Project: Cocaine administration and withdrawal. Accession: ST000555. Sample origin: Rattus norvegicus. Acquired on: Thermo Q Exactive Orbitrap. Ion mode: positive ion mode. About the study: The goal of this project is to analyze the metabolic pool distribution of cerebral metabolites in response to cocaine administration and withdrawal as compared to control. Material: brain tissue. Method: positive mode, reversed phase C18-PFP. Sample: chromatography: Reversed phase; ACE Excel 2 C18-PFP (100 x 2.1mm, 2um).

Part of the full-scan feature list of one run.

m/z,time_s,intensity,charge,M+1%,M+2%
173.0,201,7.0e4,-,-,-
300.9,201,4.3e4,-,-,-
350.2,201,4.1e4,-,-,-
300.1,201,3.2e4,-,-,-
94.8,201,3.1e4,-,-,-
894.8,201,2.7e4,-,-,-
788.8,201,4.3e4,-,-,-
682.3,201,3.6e4,1,62,-
303.1,201,2.8e4,-,-,-
197.1,202,1.2e5,-,-,-
214.0,202,1.1e5,-,-,-
838.8,202,6.5e4,1,84,-
594.4,202,3.9e4,1,44,-
343.1,202,3.4e4,1,37,-
877.9,202,3.0e4,-,-,-
124.2,202,2.5e4,-,-,-
195.1,202,8.6e4,-,-,-
839.1,202,7.3e4,-,-,-
803.7,202,4.0e4,1,55,-
802.9,202,3.9e4,1,51,-
280.2,202,3.9e4,-,-,-
702.5,202,3.1e4,-,-,-
841.0,202,2.9e4,-,-,-
948.3,203,5.4e4,1,58,29
175.0,203,4.6e4,-,-,-
897.1,203,3.9e4,-,-,-
791.3,203,3.0e4,-,-,-
378.1,203,2.9e4,-,-,-
859.6,203,2.9e4,-,-,-
265.2,203,2.7e4,-,-,-
95.5,203,1.2e5,-,-,-
760.6,203,8.1e4,1,39,-
313.8,203,4.2e4,-,-,-
874.7,203,3.6e4,-,-,-
656.0,203,2.9e4,1,64,-
376.2,203,2.6e4,-,-,-
760.2,204,1.1e5,1,30,-
756.8,204,6.0e4,1,43,-
759.7,204,5.8e4,-,-,-
613.4,204,3.2e4,1,48,-
315.5,204,3.1e4,-,-,-
667.3,204,2.7e4,1,39,-
591.3,204,2.5e4,1,46,-
791.1,204,4.7e4,-,-,-
847.0,204,3.1e4,-,-,-
562.7,204,2.9e4,-,-,-
996.7,204,2.5e4,1,63,-
292.2,204,4.9e4,-,-,-
747.8,204,2.6e4,-,-,-
851.3,204,2.6e4,-,-,-
184.2,205,1.2e5,-,-,-
664.8,205,3.1e4,-,-,-
739.7,205,2.5e4,-,-,-
244.1,205,4.0e4,-,-,-
882.2,205,3.3e4,-,-,-
205.0,206,6.9e4,-,-,-
881.5,206,3.5e4,-,-,-
355.3,206,3.2e4,-,-,-
726.2,206,3.2e4,-,-,-
953.1,206,2.9e4,-,-,-
278.0,206,2.7e4,-,-,-
187.0,206,6.9e4,-,-,-
372.3,206,4.7e4,1,26,-
209.0,206,3.7e4,-,-,-
469.3,207,8.8e4,-,-,-
871.2,207,8.1e4,1,22,-
377.1,207,6.2e4,-,-,-
221.0,207,2.9e4,-,-,-
269.2,207,2.8e4,-,-,-
891.6,207,2.7e4,-,-,-
644.3,207,2.6e4,-,-,-
645.3,207,2.6e4,-,-,-
870.3,207,3.8e4,-,-,-
638.3,207,2.9e4,1,51,-
328.1,207,2.5e4,-,-,-
128.2,207,2.7e4,-,-,-
208.1,208,6.3e4,-,-,-
131.2,208,4.0e4,-,-,-
115.2,208,3.3e4,-,-,-
757.7,208,2.6e4,-,-,-
318.2,208,3.8e4,-,-,-
985.8,208,2.9e4,-,-,-
216.2,208,2.8e4,-,-,-
708.9,209,9.2e4,-,-,-
335.9,209,7.6e4,-,-,-
326.7,209,5.6e4,-,-,-
258.1,209,4.1e4,-,-,-
99.1,209,2.7e4,-,-,-
882.9,209,7.7e4,1,70,-
925.1,209,3.3e4,-,-,-
764.4,209,2.7e4,-,-,-
120.2,209,2.6e4,-,-,-
446.0,209,9.0e4,-,-,-
602.7,209,8.3e4,-,-,-
449.8,209,7.3e4,-,-,-
446.9,209,7.2e4,-,-,-
884.6,209,6.9e4,1,49,-
785.1,209,5.3e4,1,54,-
313.0,209,5.1e4,-,-,-
436.9,209,4.6e4,-,-,-
607.8,209,4.6e4,1,60,-
450.8,209,3.6e4,-,-,-
240.2,209,3.4e4,-,-,-
271.1,209,3.3e4,-,-,-
468.9,209,3.2e4,-,-,-
352.2,209,3.1e4,-,-,-
241.1,209,3.0e4,-,-,-
827.9,209,3.0e4,-,-,-
752.2,209,2.9e4,-,-,-
690.6,209,2.9e4,-,-,-
417.2,209,2.6e4,-,-,-
137.2,209,2.6e4,-,-,-
716.8,209,2.5e4,-,-,-
708.5,210,1.1e5,1,29,-
604.8,210,8.4e4,-,-,-
298.0,210,6.7e4,1,34,-
448.0,210,6.5e4,-,-,-
270.1,210,6.3e4,-,-,-
683.7,210,6.0e4,1,42,-
312.0,210,5.8e4,-,-,-
691.3,210,5.7e4,-,-,-
580.1,210,5.5e4,1,43,25
736.5,210,5.5e4,-,-,-
920.7,210,5.5e4,1,54,-
579.1,210,5.5e4,-,-,-
882.0,210,5.5e4,-,-,-
359.1,210,5.1e4,-,-,-
748.9,210,4.6e4,-,-,-
818.6,210,4.6e4,-,-,-
862.6,210,4.1e4,-,-,-
789.9,210,3.6e4,1,40,-
332.0,210,3.4e4,-,-,-
358.3,210,3.4e4,-,-,-
764.9,210,3.3e4,-,-,-
434.6,210,3.3e4,-,-,-
438.0,210,3.2e4,-,-,-
759.8,210,3.0e4,-,-,-
720.8,210,2.6e4,-,-,-
315.0,210,1.1e5,1,35,-
255.2,210,9.3e4,-,-,-
136.2,210,9.1e4,-,-,-
331.0,210,9.0e4,-,-,-
603.8,210,8.9e4,-,-,-
605.8,210,6.9e4,-,-,-
134.3,210,6.6e4,-,-,-
424.2,210,6.2e4,-,-,-
423.2,210,5.9e4,-,-,-
425.2,210,5.8e4,-,-,-
215.1,210,4.9e4,-,-,-
775.2,210,4.8e4,1,74,-
415.2,210,4.7e4,-,-,-
239.8,210,4.5e4,-,-,-
314.1,210,4.1e4,-,-,-
427.2,210,4.0e4,-,-,-
426.2,210,3.8e4,-,-,-
710.1,210,3.4e4,1,66,-
797.0,210,3.3e4,-,-,-
689.3,210,3.2e4,-,-,-
685.1,210,3.2e4,-,-,-
428.3,210,3.2e4,-,-,-
610.8,210,3.0e4,1,55,-
746.6,210,2.9e4,-,-,-
563.1,210,2.8e4,-,-,-
812.5,210,2.8e4,-,-,-
682.5,210,2.7e4,-,-,-
179.3,211,8.4e4,-,-,-
202.1,211,7.7e4,-,-,-
632.4,211,4.4e4,1,29,-
297.0,211,4.2e4,-,-,-
588.5,211,3.6e4,-,-,-
375.2,211,3.3e4,-,-,-
890.6,211,3.2e4,-,-,-
444.1,211,3.1e4,-,-,-
601.0,211,2.8e4,-,-,-
909.3,211,2.8e4,-,-,-
614.3,211,2.8e4,-,-,-
445.0,211,4.7e4,-,-,-
289.1,211,4.1e4,-,-,-
285.2,211,3.2e4,-,-,-
330.0,212,4.3e4,-,-,-
858.9,212,3.3e4,1,84,-
214.0,212,9.1e4,-,-,-
95.3,212,7.1e4,-,-,-
851.1,212,4.6e4,-,-,-
117.2,212,4.5e4,-,-,-
685.7,212,3.3e4,-,-,-
631.6,212,3.1e4,-,-,-
140.2,212,2.9e4,-,-,-
260.1,212,7.0e4,1,30,-
188.1,212,3.8e4,-,-,-
895.6,212,3.7e4,-,-,-
206.1,212,3.4e4,-,-,-
329.2,212,2.7e4,-,-,-
696.4,213,1.0e5,1,40,11
218.0,213,6.3e4,-,-,-
340.2,213,3.9e4,-,-,-
817.7,213,2.8e4,-,-,-
390.3,213,9.6e4,1,37,-
348.8,213,7.5e4,-,-,-
388.3,213,3.1e4,-,-,-
